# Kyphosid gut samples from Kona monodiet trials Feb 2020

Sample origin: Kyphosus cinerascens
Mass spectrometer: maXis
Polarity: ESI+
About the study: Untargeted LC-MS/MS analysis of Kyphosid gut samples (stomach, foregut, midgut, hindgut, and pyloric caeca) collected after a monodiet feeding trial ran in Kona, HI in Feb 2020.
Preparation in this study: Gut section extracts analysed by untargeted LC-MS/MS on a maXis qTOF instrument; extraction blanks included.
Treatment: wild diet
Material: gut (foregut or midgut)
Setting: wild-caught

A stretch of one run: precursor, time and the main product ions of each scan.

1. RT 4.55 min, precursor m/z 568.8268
mz = np.array([86.0971, 120.0801, 136.0757, 175.1200, 199.1806, 201.1235, 227.1750, 229.1542, 297.1551, 378.1767])
intensity = np.array([60, 30, 16, 14, 100, 15, 52, 26, 23, 15])

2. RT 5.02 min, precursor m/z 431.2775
mz = np.array([129.0675, 129.1050, 372.7896, 431.2773])
intensity = np.array([5, 5, 5, 100])

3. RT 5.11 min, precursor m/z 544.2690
mz = np.array([156.0317, 236.1493, 295.1530, 450.2726, 544.2683])
intensity = np.array([1, 1, 1, 1, 100])

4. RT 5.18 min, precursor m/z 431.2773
mz = np.array([372.7889, 429.2646, 431.2765])
intensity = np.array([9, 6, 100])

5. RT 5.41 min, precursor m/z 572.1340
mz = np.array([95.0863, 105.0713, 107.0856, 121.1013, 243.9735, 304.8806, 320.8775, 491.3347, 570.1299, 572.1324])
intensity = np.array([24, 17, 18, 18, 32, 19, 24, 36, 20, 100])

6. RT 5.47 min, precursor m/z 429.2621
mz = np.array([197.1338, 353.2482, 429.2611])
intensity = np.array([1, 3, 100])

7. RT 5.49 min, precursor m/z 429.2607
mz = np.array([428.2511, 429.2604])
intensity = np.array([3, 100])

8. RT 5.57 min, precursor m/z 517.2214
mz = np.array([142.9391, 147.1188, 148.0041, 173.1349, 367.3009, 385.3101, 386.3180, 403.3173, 465.2679, 486.2616])
intensity = np.array([51, 10, 19, 10, 11, 100, 13, 10, 34, 11])

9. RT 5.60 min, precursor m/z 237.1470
mz = np.array([109.0658, 119.0868, 121.0903, 136.1123, 137.0979, 148.0760, 149.0814, 150.1266, 178.1222, 179.1239])
intensity = np.array([10, 11, 3, 17, 4, 17, 6, 6, 100, 7])

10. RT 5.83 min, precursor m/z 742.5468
mz = np.array([84.0818, 123.1168, 130.0862, 131.0895, 141.1285, 149.1318, 171.1007, 175.1478, 269.1721, 742.5460])
intensity = np.array([6, 4, 100, 9, 2, 2, 2, 2, 3, 54])

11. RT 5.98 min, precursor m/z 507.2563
mz = np.array([113.0200, 437.2646, 507.2565])
intensity = np.array([5, 19, 100])

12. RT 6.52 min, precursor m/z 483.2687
mz = np.array([104.1088, 184.0720, 435.2471, 436.2546, 437.2634, 438.2681, 439.2740])
intensity = np.array([3, 6, 21, 5, 100, 27, 5])

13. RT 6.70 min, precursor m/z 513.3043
mz = np.array([104.1070, 313.2752, 459.2474, 513.3030])
intensity = np.array([18, 6, 24, 100])

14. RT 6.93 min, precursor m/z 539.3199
mz = np.array([119.0854, 147.1193, 159.1182, 175.0742, 175.1515, 200.9515, 210.1159, 254.1008, 365.2689, 539.3199])
intensity = np.array([6, 5, 5, 6, 6, 6, 5, 13, 6, 100])

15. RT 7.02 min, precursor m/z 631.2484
mz = np.array([104.9922, 116.9931, 153.0168, 221.0030, 222.0059, 455.2165, 456.2216, 457.2218, 631.2484])
intensity = np.array([4, 6, 3, 32, 2, 100, 30, 6, 45])

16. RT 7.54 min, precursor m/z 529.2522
mz = np.array([88.0398, 155.0114, 198.9735, 216.9857, 341.3062, 342.3094, 437.2048, 438.2073, 439.2125, 529.2521])
intensity = np.array([8, 6, 83, 9, 36, 15, 100, 18, 5, 27])

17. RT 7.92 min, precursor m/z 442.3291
mz = np.array([442.3283])
intensity = np.array([100])

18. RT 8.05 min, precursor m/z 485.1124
mz = np.array([347.1911, 348.1923, 485.1121])
intensity = np.array([9, 4, 100])

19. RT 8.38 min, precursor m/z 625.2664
mz = np.array([393.9715, 455.9846, 477.9904, 538.2560, 540.0054, 541.0108, 558.0167, 622.0292, 623.0325, 625.2656])
intensity = np.array([4, 3, 6, 4, 15, 3, 5, 100, 25, 8])

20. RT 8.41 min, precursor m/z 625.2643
mz = np.array([331.9552, 393.9696, 455.9884, 475.9925, 477.9893, 540.0077, 541.0084, 558.0198, 622.0294, 623.0336])
intensity = np.array([3, 4, 3, 4, 5, 16, 3, 5, 100, 27])

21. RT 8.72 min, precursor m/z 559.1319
mz = np.array([198.9739, 199.9768, 216.9836, 301.2135, 357.0585, 465.2361, 466.2397, 483.2507, 557.2803, 559.1320])
intensity = np.array([93, 5, 7, 4, 4, 100, 19, 4, 49, 92])

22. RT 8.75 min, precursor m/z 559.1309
mz = np.array([184.8881, 198.9741, 377.2057, 465.2350, 466.2453, 557.2808, 559.1307])
intensity = np.array([10, 78, 4, 100, 9, 44, 55])

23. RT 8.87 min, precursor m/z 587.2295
mz = np.array([483.2170, 484.2216, 485.2303, 511.2131, 513.2273, 527.2062, 529.2234, 543.2383, 545.2517, 587.2286])
intensity = np.array([16, 11, 7, 18, 7, 10, 7, 14, 7, 100])

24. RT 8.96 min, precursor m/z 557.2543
mz = np.array([184.8905, 198.9731, 486.4263, 513.2561, 539.2371, 540.2530, 557.2529])
intensity = np.array([5, 3, 4, 7, 4, 4, 100])

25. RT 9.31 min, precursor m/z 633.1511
mz = np.array([184.8851, 226.8759, 631.4783, 633.1511])
intensity = np.array([4, 3, 2, 100])

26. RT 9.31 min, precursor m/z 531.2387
mz = np.array([184.8887, 441.2110, 442.2097, 456.2293, 457.2365, 458.2473, 459.2556, 507.2703, 529.2224, 531.2380])
intensity = np.array([11, 3, 5, 16, 8, 7, 6, 3, 100, 65])

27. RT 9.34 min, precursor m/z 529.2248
mz = np.array([184.8871, 190.8989, 262.9587, 441.2035, 442.2178, 443.2189, 456.2308, 457.2381, 458.2471, 529.2232])
intensity = np.array([11, 3, 2, 2, 3, 3, 5, 9, 5, 100])

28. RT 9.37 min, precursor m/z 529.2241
mz = np.array([158.9630, 184.8885, 283.2616, 441.2057, 456.2336, 457.2364, 458.2451, 483.2170, 529.2227])
intensity = np.array([3, 12, 8, 5, 11, 7, 6, 4, 100])

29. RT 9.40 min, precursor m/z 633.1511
mz = np.array([184.8853, 629.2803, 630.2774, 631.2770, 631.4785, 633.1519])
intensity = np.array([6, 5, 44, 8, 4, 100])

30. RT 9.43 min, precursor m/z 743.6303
mz = np.array([116.0696, 184.0731, 380.3175, 381.3185, 382.3188, 413.2723, 439.3867, 440.3900, 741.6112, 743.6288])
intensity = np.array([5, 27, 39, 9, 3, 5, 12, 4, 9, 100])

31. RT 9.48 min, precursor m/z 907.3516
mz = np.array([743.6223, 907.3491])
intensity = np.array([2, 100])

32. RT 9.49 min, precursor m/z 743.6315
mz = np.array([116.0707, 184.0730, 265.2531, 284.8128, 380.3159, 381.3195, 439.3918, 440.3851, 741.6152, 743.6273])
intensity = np.array([15, 20, 5, 3, 39, 12, 8, 5, 8, 100])

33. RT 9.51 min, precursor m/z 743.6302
mz = np.array([116.0704, 184.0734, 184.8879, 380.3167, 381.3225, 439.3869, 741.6082, 743.6286])
intensity = np.array([9, 12, 4, 42, 9, 6, 7, 100])

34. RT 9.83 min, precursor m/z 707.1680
mz = np.array([184.0739, 184.8880, 313.2751, 355.0701, 707.1699])
intensity = np.array([5, 2, 2, 2, 100])

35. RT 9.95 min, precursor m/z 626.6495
mz = np.array([190.9023, 284.8143, 311.2959, 382.3297, 478.9928, 540.0108, 541.0030, 623.0308, 624.0319, 625.0405])
intensity = np.array([33, 7, 11, 12, 9, 7, 17, 100, 62, 8])

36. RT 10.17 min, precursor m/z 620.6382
mz = np.array([331.9551, 393.9706, 413.9762, 415.9735, 455.9887, 475.9955, 477.9896, 540.0057, 541.0090, 558.0167])
intensity = np.array([11, 24, 13, 17, 20, 26, 35, 100, 13, 38])

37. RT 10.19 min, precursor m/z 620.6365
mz = np.array([331.9545, 351.9599, 393.9711, 413.9770, 415.9729, 455.9870, 475.9955, 477.9904, 540.0059, 558.0173])
intensity = np.array([11, 13, 20, 10, 15, 20, 20, 35, 100, 33])

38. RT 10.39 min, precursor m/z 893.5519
mz = np.array([190.9032, 284.8113, 538.2346, 539.2421, 540.2458, 541.2475, 583.2333, 615.2571, 616.2645, 893.5518])
intensity = np.array([6, 3, 2, 100, 37, 6, 3, 29, 8, 33])

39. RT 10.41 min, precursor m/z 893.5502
mz = np.array([190.9023, 284.8137, 539.2422, 540.2454, 541.2491, 583.2335, 614.2484, 615.2600, 616.2620, 893.5579])
intensity = np.array([6, 2, 100, 44, 9, 3, 4, 25, 9, 34])

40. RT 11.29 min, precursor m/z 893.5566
mz = np.array([158.9636, 216.9215, 226.9512, 352.8994, 420.8811, 539.2421, 540.2478, 615.2593, 616.2617, 893.5555])
intensity = np.array([8, 11, 26, 9, 8, 100, 36, 41, 15, 60])

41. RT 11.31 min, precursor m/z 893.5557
mz = np.array([158.9642, 216.9216, 226.9519, 352.8990, 539.2415, 540.2474, 541.2440, 615.2579, 616.2657, 893.5530])
intensity = np.array([6, 11, 33, 8, 100, 34, 10, 37, 13, 59])

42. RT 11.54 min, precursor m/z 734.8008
mz = np.array([90.9774, 158.9635, 226.9514, 227.9541, 294.9388, 324.8990, 362.9267, 430.9119, 673.5011, 691.5077])
intensity = np.array([6, 28, 100, 3, 6, 3, 11, 4, 2, 5])

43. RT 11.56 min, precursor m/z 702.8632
mz = np.array([90.9770, 158.9642, 200.9533, 226.9513, 227.9554, 294.9386, 362.9263, 430.9109, 495.2675, 551.3303])
intensity = np.array([4, 26, 4, 100, 3, 3, 12, 4, 3, 4])

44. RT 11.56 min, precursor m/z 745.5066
mz = np.array([83.0612, 158.9655, 164.9244, 200.9514, 216.9234, 226.9521, 270.9791, 336.9238, 404.9153, 685.4324])
intensity = np.array([100, 7, 4, 34, 6, 16, 5, 7, 6, 7])

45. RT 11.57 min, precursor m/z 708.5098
mz = np.array([200.9521, 336.9279, 495.2646, 496.2710, 551.3291, 552.3304, 607.3911, 608.3949, 663.4554, 664.4553])
intensity = np.array([81, 22, 72, 41, 77, 43, 100, 37, 77, 32])

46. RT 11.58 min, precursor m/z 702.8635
mz = np.array([90.9775, 158.9637, 226.9514, 227.9538, 294.9399, 362.9266, 430.9131, 495.2584, 607.3868])
intensity = np.array([8, 26, 100, 6, 6, 12, 3, 3, 3])

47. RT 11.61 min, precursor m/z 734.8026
mz = np.array([90.9765, 158.9643, 200.9514, 226.9516, 227.9543, 228.9542, 294.9379, 362.9273, 430.9109, 691.5119])
intensity = np.array([7, 25, 2, 100, 5, 2, 5, 15, 4, 3])

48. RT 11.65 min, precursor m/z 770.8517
mz = np.array([90.9778, 158.9648, 226.9516, 227.9553, 294.9368, 362.9267, 430.9160, 702.6384, 703.6410])
intensity = np.array([4, 20, 100, 5, 7, 23, 13, 6, 3])

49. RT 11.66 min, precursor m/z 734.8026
mz = np.array([90.9774, 158.9646, 200.9538, 226.9515, 227.9539, 294.9392, 362.9266, 430.9123, 673.5004, 691.5147])
intensity = np.array([8, 22, 2, 100, 4, 6, 11, 3, 2, 2])

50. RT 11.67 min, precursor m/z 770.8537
mz = np.array([90.9766, 158.9642, 200.9510, 226.9517, 227.9563, 228.9556, 294.9383, 362.9258, 430.9157, 702.6384])
intensity = np.array([3, 16, 2, 100, 5, 4, 6, 18, 14, 5])

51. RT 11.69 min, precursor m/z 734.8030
mz = np.array([90.9761, 158.9638, 226.9514, 227.9551, 294.9384, 362.9251, 430.9172, 673.4994, 691.5024])
intensity = np.array([6, 29, 100, 4, 7, 13, 4, 2, 3])

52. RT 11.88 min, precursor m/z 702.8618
mz = np.array([90.9774, 158.9635, 226.9511, 227.9542, 294.9369, 362.9265, 430.9129])
intensity = np.array([6, 24, 100, 6, 6, 18, 7])

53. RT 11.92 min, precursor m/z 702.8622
mz = np.array([90.9773, 158.9645, 200.9524, 226.9513, 227.9536, 294.9400, 362.9263, 430.9119])
intensity = np.array([6, 26, 2, 100, 3, 5, 15, 8])

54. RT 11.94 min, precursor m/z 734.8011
mz = np.array([90.9771, 158.9636, 226.9517, 227.9534, 256.9631, 294.9369, 362.9268, 430.9128, 673.4984, 691.5102])
intensity = np.array([7, 33, 100, 3, 2, 3, 11, 6, 2, 5])

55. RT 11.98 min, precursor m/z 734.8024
mz = np.array([90.9777, 158.9645, 226.9516, 227.9554, 294.9388, 362.9263, 430.9140, 691.5131])
intensity = np.array([9, 29, 100, 3, 6, 15, 5, 2])

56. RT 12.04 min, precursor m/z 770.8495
mz = np.array([90.9771, 158.9642, 226.9518, 227.9548, 294.9383, 362.9269, 430.9135])
intensity = np.array([6, 22, 100, 3, 8, 23, 13])

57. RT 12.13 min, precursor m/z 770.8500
mz = np.array([90.9764, 158.9639, 226.9511, 227.9544, 294.9387, 362.9256, 430.9144, 498.9008])
intensity = np.array([4, 18, 100, 5, 6, 24, 15, 3])

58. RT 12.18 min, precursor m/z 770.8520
mz = np.array([90.9773, 158.9640, 200.9530, 226.9512, 227.9556, 294.9400, 362.9267, 430.9146, 498.9011])
intensity = np.array([5, 19, 3, 100, 3, 7, 27, 16, 2])

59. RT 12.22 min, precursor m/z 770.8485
mz = np.array([90.9770, 158.9639, 226.9518, 227.9556, 228.9551, 294.9388, 362.9261, 363.9304, 430.9136, 498.9002])
intensity = np.array([5, 20, 100, 3, 3, 5, 27, 3, 15, 2])

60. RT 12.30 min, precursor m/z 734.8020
mz = np.array([90.9768, 158.9639, 184.0761, 200.9529, 216.9224, 226.9514, 227.9572, 294.9410, 362.9264, 430.9120])
intensity = np.array([8, 22, 3, 7, 2, 100, 4, 5, 13, 7])

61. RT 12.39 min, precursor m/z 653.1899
mz = np.array([158.9644, 174.9523, 200.9528, 226.9514, 242.9397, 310.9259, 336.9274, 347.0951, 404.9151, 653.1924])
intensity = np.array([37, 23, 100, 73, 14, 13, 44, 12, 13, 26])

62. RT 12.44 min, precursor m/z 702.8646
mz = np.array([90.9774, 158.9639, 226.9520, 227.9552, 294.9400, 362.9265, 430.9141])
intensity = np.array([7, 24, 100, 4, 4, 15, 7])
